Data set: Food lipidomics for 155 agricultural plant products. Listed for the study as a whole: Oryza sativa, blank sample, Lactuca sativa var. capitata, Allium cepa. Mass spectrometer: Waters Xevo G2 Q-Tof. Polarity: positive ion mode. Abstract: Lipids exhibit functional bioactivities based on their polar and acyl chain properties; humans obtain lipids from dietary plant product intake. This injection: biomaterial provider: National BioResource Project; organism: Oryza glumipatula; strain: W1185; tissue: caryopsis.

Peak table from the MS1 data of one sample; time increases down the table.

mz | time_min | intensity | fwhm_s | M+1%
187.097 | 3.81 | 6.7e2 | 11 | -
244.152 | 3.81 | 6.0e2 | 9 | -
371.314 | 3.82 | 9.2e2 | 6 | -
227.203 | 3.82 | 8.3e2 | 14 | -
246.171 | 3.82 | 7.4e2 | 14 | -
195.141 | 3.82 | 6.2e2 | 9 | -
227.129 | 3.84 | 1.9e3 | 18 | -
624.503 | 3.84 | 8.5e2 | 5 | -
577.480 | 3.84 | 6.6e2 | 6 | -
416.372 | 3.84 | 6.0e2 | 12 | -
615.495 | 3.87 | 1.6e3 | 9 | 43
141.094 | 3.87 | 7.2e2 | 13 | -
626.470 | 3.89 | 1.0e3 | 13 | -
237.174 | 3.92 | 8.3e2 | 10 | -
760.485 | 3.92 | 7.9e2 | 6 | -
179.109 | 3.92 | 6.6e2 | 10 | -
195.124 | 3.92 | 6.2e2 | 7 | -
812.550 | 3.93 | 7.9e2 | 6 | 49
447.360 | 3.93 | 7.4e2 | 11 | -
450.350 | 3.93 | 7.3e2 | 5 | -
472.440 | 3.93 | 7.2e2 | 9 | -
688.486 | 3.96 | 1.9e3 | 8 | -
304.169 | 3.96 | 9.6e2 | 7 | -
209.121 | 3.96 | 8.9e2 | 16 | -
267.116 | 3.96 | 6.7e2 | 4 | -
718.538 | 3.97 | 1.5e3 | 7 | -
371.312 | 3.97 | 1.1e3 | 3 | -
239.128 | 3.97 | 8.7e2 | 15 | -
111.084 | 3.97 | 7.5e2 | 13 | -
815.514 | 3.97 | 7.3e2 | 9 | -
223.130 | 3.97 | 6.5e2 | 5 | -
810.566 | 3.98 | 1.7e3 | 4 | -
724.528 | 3.98 | 1.4e3 | 5 | -
195.138 | 3.98 | 7.7e2 | 29 | -
705.502 | 4.00 | 1.5e3 | 3 | -
211.132 | 4.00 | 1.3e3 | 8 | -
251.190 | 4.00 | 1.1e3 | 13 | -
790.557 | 4.00 | 9.6e2 | 3 | -
167.106 | 4.00 | 8.4e2 | 35 | -
730.505 | 4.00 | 8.1e2 | 5 | -
